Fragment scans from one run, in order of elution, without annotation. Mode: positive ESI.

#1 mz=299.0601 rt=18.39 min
88.0460 | 23.5 / 199.1216 | 24.1 / 239.1416 | 18.5 / 253.1823 | 24.9 / 254.2278 | 7.0
257.2143 | 24.2 / 263.2256 | 11.1 / 281.2001 | 77.1 / 282.2157 | 18.7 / 283.0944 | 100.0

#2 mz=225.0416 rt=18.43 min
104.9967 | 10.5 / 123.0979 | 8.9 / 141.1149 | 11.4 / 151.1371 | 11.7 / 179.1419 | 17.2
183.0148 | 47.6 / 189.1592 | 15.3 / 197.0793 | 9.5 / 207.1019 | 100.0 / 208.9618 | 59.0

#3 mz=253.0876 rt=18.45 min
137.1479 | 7.3 / 141.0769 | 8.7 / 177.1548 | 8.1 / 193.1108 | 17.8 / 195.0136 | 50.4
197.1096 | 9.9 / 207.1740 | 9.8 / 211.0375 | 67.2 / 217.1980 | 13.9 / 235.1143 | 100.0

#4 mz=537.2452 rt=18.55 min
147.0195 | 38.7 / 149.0438 | 94.1 / 281.0492 | 75.6 / 282.0495 | 89.3 / 299.0598 | 91.2
300.0601 | 100.0 / 321.0265 | 65.9 / 345.9736 | 39.5 / 377.0891 | 41.7 / 416.0346 | 32.1

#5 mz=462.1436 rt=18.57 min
100.1116 | 23.7 / 145.9982 | 4.1 / 176.9909 | 12.4 / 195.0011 | 7.5 / 359.0260 | 6.3
401.2389 | 4.0 / 406.1214 | 6.7 / 417.2337 | 12.3 / 418.2381 | 100.0 / 419.2438 | 66.5

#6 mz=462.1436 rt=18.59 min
256.9719 | 5.0 / 377.2466 | 3.6 / 399.2632 | 4.6 / 417.2783 | 6.7 / 418.2691 | 26.3
419.2527 | 10.1 / 443.3857 | 4.6 / 444.4889 | 13.0 / 445.1304 | 100.0 / 445.7463 | 4.6

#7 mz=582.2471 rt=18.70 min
147.0195 | 10.3 / 147.1159 | 3.4 / 165.0299 | 3.4 / 244.9959 | 28.7 / 321.0267 | 41.3
377.0891 | 72.5 / 433.1511 | 100.0

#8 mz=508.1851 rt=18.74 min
223.0194 | 15.9 / 297.0807 | 15.8 / 367.3810 | 18.5 / 371.0497 | 35.5 / 421.2603 | 19.5
445.1259 | 79.0 / 463.0237 | 100.0 / 489.3577 | 9.6 / 490.3911 | 36.8 / 491.3087 | 11.8

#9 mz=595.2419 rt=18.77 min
184.0424 | 51.1 / 496.3362 | 28.8 / 497.5048 | 45.5 / 532.6618 | 24.2 / 535.4008 | 23.4
539.3375 | 23.3 / 549.4999 | 31.3 / 563.4076 | 27.2 / 576.6531 | 39.0 / 577.5612 | 100.0

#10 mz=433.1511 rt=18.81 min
244.9753 | 9.8 / 275.1354 | 2.7 / 289.1269 | 4.2 / 320.9712 | 21.3 / 322.9533 | 12.0
377.1072 | 100.0 / 378.0396 | 6.7 / 415.3111 | 6.8 / 416.3076 | 3.5 / 424.8820 | 3.6

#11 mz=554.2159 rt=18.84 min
283.3304 | 8.7 / 433.2506 | 14.2 / 473.4662 | 7.9 / 491.3973 | 37.3 / 493.5500 | 7.4
494.5308 | 19.8 / 496.3456 | 9.1 / 509.4381 | 36.5 / 536.5173 | 47.0 / 537.2932 | 100.0

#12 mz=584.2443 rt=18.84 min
147.0197 | 11.5 / 165.0301 | 3.5 / 244.9960 | 32.0 / 321.0268 | 41.6 / 377.0892 | 70.8
378.0927 | 4.9 / 379.0950 | 5.2 / 433.1512 | 100.0 / 434.1549 | 3.7 / 435.1573 | 10.8

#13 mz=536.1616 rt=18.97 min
149.0440 | 62.3 / 167.0544 | 15.7 / 173.0796 | 13.4 / 184.0721 | 10.2 / 221.0829 | 13.0
281.0495 | 76.7 / 299.0601 | 100.0 / 344.9742 | 29.9 / 359.0266 | 14.6 / 415.0342 | 32.2

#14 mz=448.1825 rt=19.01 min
171.1403 | 4.9 / 242.9323 | 12.5 / 361.3147 | 7.7 / 371.0206 | 11.8 / 372.0818 | 100.0
393.1093 | 27.6 / 403.9556 | 53.2 / 431.3106 | 23.1 / 432.3389 | 5.0 / 433.1715 | 12.4

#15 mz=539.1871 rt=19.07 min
147.0195 | 31.1 / 149.0438 | 16.4 / 184.0720 | 14.1 / 300.0594 | 14.0 / 301.0578 | 13.3
321.0265 | 96.9 / 377.0891 | 100.0 / 418.0311 | 13.2 / 483.1237 | 18.3 / 539.1876 | 17.4

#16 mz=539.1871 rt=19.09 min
377.0979 | 100.0 / 378.1222 | 6.2 / 379.0611 | 8.3 / 433.1440 | 59.6 / 434.2799 | 5.5
435.1583 | 6.0 / 483.1393 | 46.3 / 506.1572 | 11.3 / 521.5434 | 8.9 / 522.1891 | 30.5

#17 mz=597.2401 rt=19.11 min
456.3569 | 25.5 / 521.4125 | 24.2 / 533.5417 | 24.8 / 534.5220 | 30.7 / 536.3799 | 32.8
537.3906 | 22.0 / 539.3787 | 38.3 / 551.4555 | 60.3 / 578.4470 | 29.3 / 579.3615 | 100.0

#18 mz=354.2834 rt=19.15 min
103.0632 | 100.0 / 175.0703 | 66.2 / 266.9864 | 26.9 / 285.0331 | 2.5 / 309.2681 | 3.4
336.3524 | 10.4 / 337.2301 | 31.3

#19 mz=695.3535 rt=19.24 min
183.9754 | 27.4 / 510.4752 | 30.9 / 571.4791 | 34.3 / 597.5502 | 36.0 / 610.3356 | 93.5
635.4122 | 31.6 / 637.5229 | 19.3 / 676.7308 | 41.5 / 677.5527 | 100.0 / 678.4716 | 24.8

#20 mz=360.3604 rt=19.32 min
91.1140 | 2.5 / 119.0425 | 69.9 / 240.2394 | 100.0 / 242.2411 | 22.9 / 297.1575 | 5.9
315.2558 | 12.4 / 342.1763 | 5.1 / 343.2476 | 4.8

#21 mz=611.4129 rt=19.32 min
149.0437 | 20.8 / 221.0826 | 29.9 / 222.0831 | 15.7 / 239.0934 | 16.2 / 285.0079 | 27.9
286.0082 | 23.1 / 299.0593 | 17.3 / 300.0602 | 14.3 / 355.0675 | 80.8 / 356.0682 | 100.0

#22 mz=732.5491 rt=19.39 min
183.9997 | 96.4 / 191.0695 | 7.2 / 223.0630 | 4.6 / 542.3950 | 4.9 / 547.5141 | 4.1
620.4222 | 6.8 / 634.6077 | 4.6 / 676.3744 | 100.0 / 714.4945 | 11.9 / 715.6216 | 6.3

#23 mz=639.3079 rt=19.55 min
337.0212 | 3.9 / 393.0846 | 4.4 / 394.0877 | 8.4 / 395.0887 | 7.5 / 471.1189 | 4.3
526.1800 | 17.0 / 527.1823 | 34.3 / 582.2417 | 26.0 / 583.2449 | 100.0 / 639.3069 | 16.4

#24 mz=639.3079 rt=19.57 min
526.2556 | 2.9 / 581.4250 | 14.2 / 582.3480 | 100.0 / 583.2210 | 39.2 / 583.8797 | 2.9

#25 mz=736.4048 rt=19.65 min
184.0360 | 100.0 / 185.0392 | 22.2 / 186.0197 | 5.4 / 551.5511 | 33.6 / 595.4968 | 2.9
637.4564 | 23.2 / 677.0165 | 4.8 / 717.7715 | 4.0 / 718.5166 | 8.4 / 719.3088 | 13.7

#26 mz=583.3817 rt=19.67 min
219.1728 | 100.0 / 337.0219 | 5.5 / 338.0247 | 6.3 / 339.0267 | 5.4 / 393.0836 | 4.2
394.0872 | 9.2 / 395.0891 | 10.5 / 471.1197 | 6.7 / 526.1794 | 9.1 / 527.1824 | 38.2

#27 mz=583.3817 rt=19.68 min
219.1178 | 100.0 / 454.1259 | 2.1 / 526.2288 | 11.9 / 527.1873 | 44.4

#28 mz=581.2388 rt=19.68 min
147.1163 | 2.4 / 239.0459 | 3.2 / 295.1083 | 1.9 / 337.0226 | 14.2 / 393.0850 | 26.4
394.0884 | 2.5 / 469.1157 | 12.7 / 525.1776 | 70.9 / 526.1817 | 12.1 / 581.2401 | 100.0

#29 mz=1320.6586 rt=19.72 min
624.4695 | 63.2 / 627.4564 | 41.7 / 716.4680 | 39.9 / 753.6238 | 63.1 / 857.9620 | 39.4
1150.9939 | 42.8 / 1233.5988 | 70.5 / 1238.9929 | 69.0 / 1291.5851 | 100.0 / 1302.9661 | 30.7

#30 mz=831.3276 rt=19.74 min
116.9673 | 36.5 / 184.0720 | 58.2 / 185.0771 | 6.0 / 195.0347 | 100.0 / 207.9962 | 13.6
443.9864 | 5.2 / 525.1657 | 9.2 / 526.1718 | 7.7 / 592.2232 | 5.4 / 743.4431 | 8.6

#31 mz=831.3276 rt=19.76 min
194.9894 | 100.0 / 645.6407 | 21.7 / 646.6812 | 20.2 / 659.5784 | 5.5 / 690.4436 | 5.1
743.6194 | 14.6 / 744.3931 | 7.0 / 772.6150 | 4.7 / 812.6337 | 12.1 / 813.5571 | 17.1

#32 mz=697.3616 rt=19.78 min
325.2526 | 5.9 / 512.5063 | 15.0 / 573.5636 | 15.9 / 599.6227 | 24.9 / 637.3344 | 100.0
638.3436 | 7.8 / 639.4071 | 7.7 / 678.7648 | 4.6 / 679.5865 | 14.3 / 680.5559 | 5.7

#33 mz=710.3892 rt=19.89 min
525.5314 | 41.6 / 590.4673 | 17.1 / 612.5646 | 22.2 / 623.4391 | 22.9 / 637.4086 | 100.0
647.6207 | 28.7 / 650.5776 | 19.4 / 651.5145 | 25.3 / 692.6646 | 79.9 / 693.5563 | 40.9

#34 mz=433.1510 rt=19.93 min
215.0863 | 7.9 / 271.1778 | 12.8 / 279.0793 | 22.8 / 289.1353 | 5.0 / 320.9681 | 39.3
322.8830 | 15.6 / 335.1677 | 100.0 / 375.3238 | 5.2 / 377.1087 | 80.1 / 415.3384 | 10.2

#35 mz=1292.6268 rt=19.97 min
974.8489 | 100.0 / 975.6898 | 57.8 / 1008.5525 | 16.9 / 1012.7076 | 23.4 / 1107.9028 | 18.1
1130.9169 | 31.9 / 1156.5662 | 19.0 / 1234.2458 | 16.8 / 1256.4722 | 31.8 / 1276.0525 | 24.3

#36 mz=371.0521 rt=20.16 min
116.9674 | 15.6 / 159.0140 | 2.8 / 195.0348 | 100.0 / 268.9482 | 8.4 / 285.0080 | 6.7
310.9951 | 10.2 / 329.0056 | 11.0 / 353.0418 | 4.4 / 355.0679 | 7.4 / 371.0526 | 6.2

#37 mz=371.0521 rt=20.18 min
128.9689 | 4.0 / 147.0357 | 3.2 / 195.0278 | 6.8 / 241.0536 | 2.9 / 259.1864 | 11.6
295.0645 | 2.9 / 311.1119 | 2.4 / 328.9986 | 25.2 / 353.1753 | 8.1 / 355.1110 | 100.0

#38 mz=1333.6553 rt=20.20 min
546.5411 | 57.9 / 668.1267 | 43.8 / 697.6803 | 43.4 / 810.4976 | 37.5 / 1078.1034 | 34.9
1100.8713 | 38.6 / 1212.7936 | 65.8 / 1274.8926 | 60.5 / 1281.6300 | 100.0 / 1315.6274 | 62.5

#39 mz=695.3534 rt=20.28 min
510.4761 | 93.8 / 552.7078 | 64.8 / 571.5590 | 45.2 / 597.6024 | 52.5 / 621.4546 | 75.4
622.4673 | 54.9 / 676.5947 | 82.3 / 677.5024 | 100.0 / 678.4558 | 57.8 / 686.7595 | 58.9

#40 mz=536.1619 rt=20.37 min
149.0440 | 61.3 / 167.0544 | 12.0 / 184.0720 | 14.5 / 221.0829 | 14.3 / 223.0622 | 10.6
281.0495 | 81.0 / 299.0600 | 100.0 / 344.9742 | 26.0 / 359.0263 | 16.2 / 415.0341 | 42.3

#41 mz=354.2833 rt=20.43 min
103.0757 | 100.0 / 175.0639 | 72.3 / 266.9516 | 7.6 / 309.1112 | 4.3 / 319.2465 | 3.3
336.3240 | 14.8 / 337.2300 | 44.2

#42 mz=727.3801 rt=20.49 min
184.0717 | 16.5 / 219.1724 | 42.5 / 369.1818 | 35.0 / 432.4063 | 7.7 / 554.2638 | 8.2
557.2041 | 19.6 / 607.5580 | 8.7 / 613.2644 | 68.9 / 629.5413 | 8.9 / 669.3273 | 100.0

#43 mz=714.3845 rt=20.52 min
181.0249 | 4.3 / 245.0923 | 2.7 / 283.1075 | 4.7 / 283.2621 | 3.2 / 313.1183 | 11.2
339.1703 | 2.1 / 369.1808 | 52.8 / 557.2031 | 31.6 / 613.2656 | 100.0 / 669.3279 | 94.2

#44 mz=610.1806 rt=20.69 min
149.0440 | 16.1 / 184.0722 | 29.1 / 221.0830 | 27.7 / 239.0935 | 12.8 / 281.0497 | 14.8
285.0082 | 28.9 / 299.0603 | 17.0 / 355.0679 | 100.0 / 400.9828 | 11.2 / 415.0344 | 9.0

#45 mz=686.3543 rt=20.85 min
340.9435 | 10.2 / 342.9851 | 12.5 / 355.1034 | 10.0 / 356.9682 | 15.8 / 429.1886 | 38.1
430.0560 | 29.6 / 431.0757 | 100.0 / 588.4574 | 11.0 / 668.4930 | 20.0 / 669.4203 | 63.4

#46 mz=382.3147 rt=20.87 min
103.0249 | 100.0 / 175.0186 | 51.8 / 272.2977 | 3.7 / 290.3276 | 9.3 / 336.3415 | 4.4
337.2856 | 21.1 / 346.2510 | 4.3 / 347.1805 | 3.9 / 364.3025 | 64.1 / 365.2984 | 22.8

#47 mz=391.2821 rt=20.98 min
113.0864 | 36.5 / 149.0066 | 97.2 / 166.9898 | 23.4 / 195.1312 | 5.4 / 251.2255 | 3.6
261.0040 | 21.3 / 279.1486 | 100.0 / 331.2064 | 2.1 / 355.3418 | 2.2 / 373.3277 | 11.6

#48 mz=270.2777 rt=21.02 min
150.0823 | 4.4 / 158.0944 | 58.3 / 207.1221 | 6.6 / 210.1908 | 8.0 / 225.1625 | 6.8
234.1815 | 18.8 / 235.2642 | 9.3 / 252.1815 | 100.0 / 253.1636 | 73.7 / 260.9881 | 7.6

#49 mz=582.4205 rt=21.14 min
441.3557 | 7.4 / 519.4431 | 17.4 / 523.3118 | 8.4 / 524.4443 | 71.1 / 525.1989 | 15.9
526.1876 | 100.0 / 527.1567 | 14.3 / 537.3224 | 18.4 / 564.4786 | 24.9 / 565.4465 | 24.8

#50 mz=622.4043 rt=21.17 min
183.9997 | 100.0 / 481.5226 | 5.0 / 559.4267 | 2.6 / 562.4012 | 12.4 / 563.4388 | 6.3
566.1586 | 2.9 / 577.5164 | 7.1 / 578.4536 | 9.9 / 604.3342 | 12.5 / 605.5209 | 4.2

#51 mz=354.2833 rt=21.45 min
103.0669 | 100.0 / 175.0456 | 69.5 / 267.0677 | 9.5 / 309.1230 | 4.2 / 336.3220 | 13.0
337.2548 | 41.4

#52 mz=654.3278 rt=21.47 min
283.3151 | 12.5 / 341.3955 | 7.4 / 469.4748 | 14.2 / 546.3993 | 11.7 / 567.2493 | 9.1
573.5405 | 7.5 / 591.5883 | 14.9 / 609.5812 | 15.3 / 636.3851 | 21.4 / 637.3901 | 100.0

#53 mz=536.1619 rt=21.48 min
149.0440 | 58.3 / 167.0544 | 12.1 / 184.0721 | 13.4 / 221.0828 | 13.7 / 281.0496 | 79.7
299.0601 | 100.0 / 341.0161 | 11.2 / 344.9744 | 25.9 / 359.0264 | 14.5 / 415.0342 | 47.2

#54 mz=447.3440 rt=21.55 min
85.1108 | 10.0 / 99.0809 | 7.2 / 141.0823 | 50.3 / 163.0633 | 11.4 / 289.0714 | 72.2
307.1418 | 20.2 / 311.3514 | 13.4 / 429.3712 | 20.0 / 430.4661 | 12.5 / 431.1159 | 100.0

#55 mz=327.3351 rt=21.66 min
95.0854 | 2.9 / 98.9837 | 100.0 / 109.1006 | 2.1 / 153.0691 | 5.1 / 164.9201 | 2.9
174.9911 | 13.1 / 233.0346 | 8.6 / 251.0450 | 3.6

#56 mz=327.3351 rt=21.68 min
174.9085 | 11.5 / 250.9407 | 100.0 / 251.7562 | 2.6 / 253.2451 | 5.6 / 267.2592 | 4.9
281.2996 | 2.8 / 285.3140 | 2.9 / 291.2870 | 2.4 / 295.3235 | 2.7 / 309.1988 | 12.0

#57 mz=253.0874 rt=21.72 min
169.0858 | 6.3 / 177.0902 | 4.7 / 179.1854 | 4.9 / 193.0434 | 17.1 / 194.9563 | 31.9
197.1478 | 7.3 / 207.2062 | 9.2 / 210.9685 | 70.6 / 217.1331 | 18.5 / 235.1219 | 100.0

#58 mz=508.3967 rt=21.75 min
305.1383 | 3.6 / 307.1351 | 24.1 / 367.3051 | 13.0 / 445.2960 | 100.0 / 448.3457 | 4.8
463.2878 | 32.8 / 490.3798 | 11.1

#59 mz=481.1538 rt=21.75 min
99.0258 | 22.1 / 112.9993 | 9.7 / 117.0362 | 4.8 / 181.0071 | 6.5 / 211.0173 | 100.0
215.0815 | 13.4 / 229.0279 | 96.8 / 274.9887 | 50.3 / 425.0915 | 8.5 / 481.1543 | 12.1

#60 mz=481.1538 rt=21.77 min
210.9325 | 25.5 / 228.9642 | 69.6 / 274.9229 | 100.0 / 309.0918 | 7.2 / 369.1767 | 11.9
425.0603 | 87.5 / 435.4193 | 6.9 / 436.3799 | 5.8 / 462.4359 | 4.4 / 463.3331 | 13.6

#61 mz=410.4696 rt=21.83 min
97.1179 | 1.1 / 123.0501 | 1.2 / 216.9571 | 30.3 / 347.1764 | 1.9 / 350.2920 | 1.9
365.2578 | 3.7 / 369.0609 | 1.5 / 392.3811 | 8.3 / 393.2886 | 4.0 / 410.4672 | 100.0

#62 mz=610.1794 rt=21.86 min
149.0440 | 16.8 / 184.0721 | 12.7 / 221.0829 | 27.5 / 239.0932 | 14.1 / 281.0495 | 15.1
285.0080 | 31.4 / 299.0600 | 20.2 / 355.0677 | 100.0 / 400.9823 | 12.8 / 415.0333 | 9.3

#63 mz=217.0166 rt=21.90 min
154.9799 | 73.6 / 157.0538 | 90.6 / 158.0634 | 19.2 / 161.0387 | 22.3 / 173.1212 | 100.0
173.9047 | 9.1 / 175.2113 | 21.7 / 176.0431 | 41.7 / 189.1790 | 16.2 / 199.0877 | 84.9

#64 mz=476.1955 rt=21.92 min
221.1103 | 6.0 / 295.1213 | 3.9 / 369.1074 | 24.0 / 413.2441 | 8.9 / 416.2410 | 4.3
420.3463 | 3.0 / 431.2538 | 6.9 / 443.2240 | 5.7 / 457.4681 | 3.1 / 459.0237 | 100.0

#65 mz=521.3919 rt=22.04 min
283.0815 | 15.6 / 445.2870 | 12.3 / 461.4201 | 16.9 / 463.2819 | 22.0 / 475.5326 | 12.8
476.3420 | 29.2 / 502.7175 | 15.2 / 503.4261 | 100.0 / 504.3530 | 51.2 / 505.2666 | 14.1

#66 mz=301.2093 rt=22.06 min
191.1091 | 12.4 / 240.2414 | 100.0 / 241.1422 | 15.7 / 243.2445 | 16.5 / 255.2539 | 18.1
256.2032 | 23.5 / 259.1546 | 13.3 / 265.1597 | 11.8 / 283.3070 | 79.8 / 284.2198 | 18.8

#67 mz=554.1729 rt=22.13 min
371.1682 | 8.6 / 424.4102 | 3.4 / 473.4381 | 3.6 / 491.3150 | 16.6 / 509.2564 | 33.9
518.4338 | 3.4 / 519.3107 | 3.1 / 535.5593 | 9.5 / 536.4244 | 25.1 / 537.4302 | 100.0

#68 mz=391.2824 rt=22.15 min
113.0858 | 29.7 / 148.9520 | 90.5 / 167.0064 | 22.9 / 195.1752 | 2.3 / 251.1343 | 3.1
261.0329 | 21.4 / 279.1248 | 100.0 / 328.2403 | 2.4 / 373.3070 | 13.5 / 374.3301 | 4.2

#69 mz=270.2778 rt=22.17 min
158.1055 | 20.3 / 210.2463 | 6.7 / 211.1195 | 4.8 / 225.1792 | 6.2 / 228.2662 | 6.3
234.2405 | 9.5 / 235.2550 | 9.3 / 242.2647 | 4.1 / 252.2031 | 100.0 / 253.2693 | 49.7

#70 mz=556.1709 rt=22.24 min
371.3573 | 21.4 / 372.1939 | 18.5 / 373.2291 | 71.6 / 465.4024 | 19.8 / 493.4648 | 63.7
498.5789 | 18.8 / 511.5135 | 49.6 / 521.3030 | 17.2 / 538.4656 | 100.0 / 539.3696 | 70.6

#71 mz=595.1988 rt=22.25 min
454.3600 | 23.5 / 488.0067 | 24.0 / 534.6937 | 27.6 / 535.5970 | 29.8 / 537.3317 | 17.1
549.4675 | 23.6 / 550.4709 | 34.9 / 576.6210 | 61.7 / 577.5020 | 100.0 / 578.5197 | 20.7

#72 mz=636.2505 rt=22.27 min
184.0625 | 19.5 / 353.2657 | 27.0 / 371.0616 | 100.0 / 451.4090 | 27.5 / 519.2736 | 22.0
575.7464 | 15.1 / 579.2814 | 18.8 / 591.4879 | 47.8 / 617.5392 | 23.3 / 618.5535 | 57.8

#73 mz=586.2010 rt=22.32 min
225.0105 | 6.3 / 357.1207 | 4.2 / 358.0923 | 4.3 / 371.0250 | 8.4 / 372.0575 | 22.7
373.0958 | 91.0 / 374.0691 | 54.2 / 375.0729 | 100.0 / 523.1675 | 31.1 / 541.2430 | 5.4

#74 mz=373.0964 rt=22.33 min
106.0856 | 5.2 / 268.9945 | 19.9 / 283.0469 | 9.5 / 283.2617 | 14.3 / 284.2648 | 4.5
285.0082 | 25.3 / 286.0081 | 17.8 / 287.0051 | 100.0 / 301.0575 | 10.5 / 357.0652 | 14.5

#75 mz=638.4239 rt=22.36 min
100.1116 | 100.0 / 101.1152 | 7.0 / 184.0722 | 10.7 / 301.2065 | 3.2 / 393.0876 | 4.7
394.0858 | 8.0 / 525.1745 | 4.6 / 526.1800 | 22.5 / 581.2411 | 6.6 / 582.2413 | 67.8

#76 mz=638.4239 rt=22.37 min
453.3571 | 7.7 / 497.4825 | 5.8 / 575.5498 | 3.7 / 580.5490 | 6.1 / 581.4175 | 16.3
582.3239 | 100.0 / 583.1951 | 7.1 / 593.6013 | 7.2 / 620.5121 | 11.9 / 621.4483 | 4.9

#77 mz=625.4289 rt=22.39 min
219.1136 | 100.0 / 221.1317 | 14.0 / 339.2589 | 15.3 / 440.4472 | 33.3 / 562.4498 | 20.7
565.4351 | 15.4 / 567.5150 | 21.4 / 579.5621 | 13.3 / 580.5552 | 18.7 / 607.4613 | 81.1

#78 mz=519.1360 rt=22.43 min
280.9996 | 61.3 / 341.1789 | 2.4 / 459.3245 | 5.5 / 500.4310 | 4.1 / 501.4294 | 10.5
503.0507 | 100.0

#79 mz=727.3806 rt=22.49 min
542.5076 | 8.8 / 607.6279 | 8.4 / 629.6013 | 61.5 / 651.5618 | 7.3 / 664.4703 | 7.1
666.4044 | 6.5 / 667.5286 | 13.5 / 668.5177 | 15.3 / 669.5125 | 100.0 / 709.5366 | 33.0

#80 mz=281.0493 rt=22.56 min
153.1399 | 4.0 / 179.2243 | 4.6 / 193.2270 | 7.3 / 205.2537 | 4.5 / 221.1815 | 9.5
223.2409 | 5.1 / 235.2124 | 15.2 / 245.2458 | 19.0 / 263.1573 | 100.0 / 264.0669 | 9.3

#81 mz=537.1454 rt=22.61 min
149.0439 | 74.1 / 281.0497 | 60.0 / 282.0499 | 74.3 / 299.0600 | 87.2 / 300.0604 | 100.0
344.9749 | 17.4 / 345.9743 | 25.4 / 360.0271 | 21.3 / 415.0371 | 22.0 / 416.0348 | 66.1

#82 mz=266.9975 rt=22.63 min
121.1007 | 0.5 / 169.0854 | 0.7 / 248.2438 | 0.6 / 249.1831 | 0.9 / 250.9659 | 1.1
251.9739 | 0.7 / 266.9977 | 100.0

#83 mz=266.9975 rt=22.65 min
155.0469 | 10.2 / 169.0981 | 18.6 / 211.1829 | 17.5 / 221.1186 | 10.5 / 225.1131 | 11.2
231.2464 | 15.1 / 239.1997 | 20.1 / 248.2910 | 30.2 / 249.1593 | 100.0 / 250.2268 | 10.0

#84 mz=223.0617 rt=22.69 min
163.1281 | 2.1 / 165.1095 | 2.6 / 177.0524 | 13.8 / 205.1094 | 13.1 / 207.0099 | 100.0
207.9313 | 3.0 / 209.0768 | 5.5

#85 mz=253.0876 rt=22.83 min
151.1119 | 6.0 / 177.0408 | 5.9 / 193.0087 | 18.6 / 195.0191 | 55.2 / 197.0796 | 8.5
210.9993 | 72.0 / 217.2080 | 15.7 / 225.1639 | 5.5 / 235.1151 | 100.0 / 236.1684 | 5.3

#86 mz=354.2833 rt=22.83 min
103.0540 | 100.0 / 175.0855 | 73.3 / 266.9741 | 62.1 / 267.8503 | 2.4 / 285.0509 | 4.2
309.2143 | 4.5 / 336.2148 | 9.9 / 337.1904 | 34.0 / 339.1364 | 5.5

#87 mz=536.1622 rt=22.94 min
149.0439 | 53.6 / 167.0543 | 12.4 / 221.0829 | 12.2 / 223.0621 | 11.0 / 281.0495 | 79.2
299.0601 | 100.0 / 341.0160 | 9.6 / 344.9741 | 22.6 / 359.0264 | 15.2 / 415.0343 | 45.5

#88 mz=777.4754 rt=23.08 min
321.2287 | 6.6 / 377.2804 | 9.0 / 422.3916 | 4.2 / 508.2431 | 4.5 / 528.2396 | 3.8
584.4167 | 5.0 / 592.6179 | 14.3 / 640.4006 | 14.5 / 696.4712 | 100.0 / 759.5736 | 6.0

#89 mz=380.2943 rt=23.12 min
268.1996 | 100.0 / 269.1041 | 9.2 / 321.2329 | 39.1 / 324.2624 | 74.0 / 325.2579 | 6.4
335.3316 | 21.8 / 339.1696 | 41.3 / 361.4257 | 5.3 / 362.2917 | 18.9 / 363.2537 | 11.6

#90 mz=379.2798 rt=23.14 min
212.1074 | 7.5 / 268.1213 | 100.0 / 316.2507 | 6.2 / 319.2477 | 11.0 / 321.1798 | 9.5
324.2544 | 59.0 / 334.3101 | 7.6 / 343.2002 | 6.8 / 361.2950 | 67.3 / 362.2597 | 18.2

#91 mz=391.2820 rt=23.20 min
71.0593 | 10.2 / 113.0747 | 31.1 / 148.9262 | 86.4 / 166.9789 | 18.8 / 261.0053 | 20.5
279.1274 | 100.0 / 328.1012 | 2.8 / 346.2892 | 3.3 / 373.3372 | 14.6

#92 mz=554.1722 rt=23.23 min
473.5111 | 27.9 / 491.5473 | 92.8 / 494.4380 | 13.2 / 496.2596 | 17.0 / 508.5396 | 22.5
509.4390 | 81.4 / 510.5267 | 22.8 / 535.4571 | 20.3 / 536.4775 | 73.6 / 537.4583 | 100.0

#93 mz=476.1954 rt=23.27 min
221.1492 | 6.8 / 295.0932 | 4.2 / 369.1150 | 25.5 / 395.3301 | 2.3 / 413.3399 | 7.6
431.2736 | 4.5 / 440.3282 | 2.3 / 443.2911 | 5.9 / 457.7439 | 8.3 / 459.1053 | 100.0

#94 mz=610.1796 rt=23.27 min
149.0439 | 15.9 / 221.0827 | 26.8 / 239.0932 | 12.2 / 281.0493 | 13.3 / 285.0078 | 28.2
299.0600 | 18.2 / 355.0675 | 100.0 / 400.9821 | 11.7 / 415.0345 | 10.2 / 418.9930 | 6.7

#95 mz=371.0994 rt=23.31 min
116.9674 | 14.9 / 159.0140 | 2.7 / 195.0348 | 100.0 / 266.9972 | 3.3 / 268.9482 | 7.9
285.0080 | 23.5 / 310.9951 | 9.3 / 329.0057 | 10.1 / 353.0419 | 4.2 / 355.0677 | 27.4

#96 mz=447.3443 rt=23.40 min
147.1159 | 35.5 / 161.0352 | 19.2 / 165.0300 | 8.8 / 177.0300 | 19.3 / 215.1415 | 11.3
223.0505 | 22.0 / 259.0114 | 100.0 / 279.1125 | 14.0 / 335.0427 | 26.3 / 391.1045 | 40.4

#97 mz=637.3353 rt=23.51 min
165.0302 | 15.4 / 241.0611 | 7.9 / 297.1237 | 13.0 / 353.1859 | 100.0 / 393.0845 | 4.6
525.1538 | 7.0 / 525.2209 | 24.7 / 581.2007 | 11.4 / 581.2827 | 84.4 / 637.3391 | 82.1

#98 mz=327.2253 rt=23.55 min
174.9967 | 10.9 / 250.9168 | 100.0 / 253.2284 | 4.4 / 267.2105 | 10.3 / 281.2899 | 2.6
284.2641 | 2.5 / 285.1424 | 2.5 / 291.1708 | 3.9 / 309.2810 | 19.1 / 310.2935 | 3.8

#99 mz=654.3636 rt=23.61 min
469.3452 | 10.7 / 555.6437 | 3.9 / 567.3251 | 4.1 / 573.6251 | 10.5 / 591.4967 | 12.5
594.5186 | 4.1 / 609.4724 | 7.0 / 611.4324 | 5.6 / 636.4313 | 22.6 / 637.4190 | 100.0

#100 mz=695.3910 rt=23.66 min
100.1111 | 5.3 / 146.9810 | 7.6 / 184.0720 | 14.1 / 353.1855 | 28.2 / 484.4811 | 4.2
506.3571 | 4.8 / 525.2121 | 5.2 / 571.4738 | 4.5 / 581.2768 | 47.3 / 637.3378 | 100.0

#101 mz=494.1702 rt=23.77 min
184.1443 | 5.5 / 431.3208 | 21.3 / 434.3466 | 7.7 / 445.1556 | 7.9 / 449.3509 | 100.0
450.0587 | 7.1 / 458.4937 | 6.5 / 475.4239 | 17.0 / 476.3731 | 42.0 / 477.3910 | 15.4

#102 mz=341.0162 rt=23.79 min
267.2146 | 13.9 / 281.1800 | 27.7 / 285.2940 | 15.6 / 295.2682 | 11.3 / 299.1490 | 22.6
305.2539 | 16.2 / 322.2989 | 22.9 / 323.2408 | 54.9 / 324.9012 | 100.0 / 325.9233 | 29.6

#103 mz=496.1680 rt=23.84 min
104.0562 | 4.7 / 183.9738 | 22.3 / 355.4402 | 7.2 / 415.3676 | 3.5 / 433.3747 | 11.8
450.3578 | 5.8 / 451.3901 | 22.0 / 477.4317 | 6.1 / 478.3456 | 100.0 / 479.3252 | 18.0

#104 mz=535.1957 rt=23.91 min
403.2802 | 6.9 / 461.3267 | 10.4 / 472.3009 | 10.7 / 473.4448 | 6.9 / 475.2690 | 15.3
476.6746 | 14.2 / 490.3687 | 6.9 / 516.4987 | 19.4 / 517.4314 | 100.0 / 518.4902 | 18.8

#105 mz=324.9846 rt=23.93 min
137.0320 | 7.2 / 265.1923 | 8.3 / 267.2722 | 10.3 / 279.1627 | 21.9 / 280.1663 | 8.5
283.1949 | 10.9 / 289.2719 | 14.8 / 306.3138 | 7.6 / 307.2947 | 100.0 / 308.2343 | 7.6

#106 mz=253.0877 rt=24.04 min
59.0798 | 21.4 / 169.1196 | 4.1 / 175.1693 | 6.6 / 193.0938 | 19.7 / 195.0007 | 42.6
197.0928 | 7.7 / 207.1624 | 9.6 / 210.9883 | 72.1 / 217.1860 | 23.9 / 235.1422 | 100.0

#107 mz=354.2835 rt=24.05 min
103.0792 | 100.0 / 175.0737 | 69.5 / 267.0143 | 45.7 / 285.0704 | 2.4 / 309.2566 | 3.3
336.3256 | 10.1 / 337.2433 | 32.7 / 339.1076 | 3.6

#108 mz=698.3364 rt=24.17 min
99.0264 | 2.3 / 146.9809 | 2.6 / 184.0721 | 7.2 / 329.0944 | 8.2 / 385.1587 | 2.5
409.0614 | 5.7 / 541.1535 | 45.6 / 578.5176 | 2.5 / 597.2160 | 100.0 / 653.2784 | 76.7

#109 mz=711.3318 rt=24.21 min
526.5367 | 26.7 / 613.5398 | 66.0 / 617.4467 | 23.7 / 624.3613 | 28.4 / 648.4694 | 25.0
651.5453 | 19.9 / 653.1222 | 18.4 / 693.4556 | 100.0 / 694.5925 | 22.2 / 702.9875 | 21.3

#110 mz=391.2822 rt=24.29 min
71.0696 | 13.1 / 113.0583 | 31.8 / 148.9679 | 95.5 / 166.9319 | 25.5 / 260.3227 | 3.3
261.0809 | 19.7 / 279.1146 | 100.0 / 373.2831 | 9.1 / 374.1680 | 2.9

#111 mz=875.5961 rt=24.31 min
312.3062 | 10.6 / 584.4424 | 9.5 / 690.7325 | 73.1 / 761.6573 | 21.4 / 788.5212 | 25.6
789.6344 | 11.1 / 817.6113 | 100.0 / 839.7249 | 21.6 / 857.6749 | 58.9 / 858.7726 | 29.1

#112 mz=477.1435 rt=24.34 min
369.1551 | 10.8 / 370.1387 | 26.0 / 371.1747 | 6.1 / 372.1512 | 19.1 / 417.2994 | 6.5
432.2162 | 6.4 / 444.1487 | 12.4 / 458.5057 | 7.2 / 459.4205 | 41.0 / 460.1628 | 100.0

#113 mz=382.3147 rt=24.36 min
103.0548 | 100.0 / 151.0780 | 5.4 / 175.0426 | 59.7 / 266.2027 | 5.3 / 319.3165 | 8.4
322.3468 | 7.0 / 337.2072 | 32.0 / 346.2758 | 10.4 / 364.2780 | 60.2 / 365.3223 | 18.3

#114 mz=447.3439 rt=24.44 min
99.1252 | 3.2 / 141.0182 | 17.6 / 289.0633 | 26.6 / 307.1546 | 9.0 / 342.4160 | 2.4
343.0312 | 4.2 / 429.2773 | 10.8 / 430.1351 | 5.8 / 431.0917 | 100.0 / 432.0223 | 2.4

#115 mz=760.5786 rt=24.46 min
184.0547 | 100.0 / 281.0276 | 8.2 / 282.1157 | 4.1 / 431.1713 | 4.9 / 504.1793 | 6.3
505.2230 | 10.0 / 575.5654 | 44.6 / 697.5670 | 8.9 / 742.5378 | 11.5 / 743.6058 | 5.0

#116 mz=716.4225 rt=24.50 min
207.1818 | 18.7 / 410.3123 | 27.7 / 548.2326 | 11.2 / 575.6163 | 16.4 / 618.5956 | 4.7
660.5492 | 11.5 / 670.5587 | 12.3 / 671.4303 | 100.0 / 698.5381 | 15.0 / 699.5094 | 7.1

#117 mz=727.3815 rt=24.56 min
369.1746 | 10.2 / 370.1697 | 8.6 / 607.7726 | 5.0 / 629.5938 | 15.6 / 653.7090 | 20.5
654.3760 | 100.0 / 667.5167 | 7.3 / 668.7883 | 7.1 / 669.4163 | 81.0 / 709.6338 | 7.8

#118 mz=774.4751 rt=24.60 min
184.0767 | 23.8 / 390.3322 | 20.6 / 589.5864 | 100.0 / 633.8286 | 20.0 / 653.4033 | 11.2
714.5918 | 10.3 / 716.3264 | 30.9 / 731.5620 | 10.5 / 756.5323 | 91.5 / 757.4905 | 18.7

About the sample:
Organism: Mus musculus
MS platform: LTQ Orbitrap Velos Pro
This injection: material: lung; method: lipidomics LC-MS/MS positive mode, LTQ Orbitrap Velos Pro; time: 1 days
Data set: Mouse lung lipidomics response to a wild type infectious clone of H7N9 Influenza virus and mutants
MassIVE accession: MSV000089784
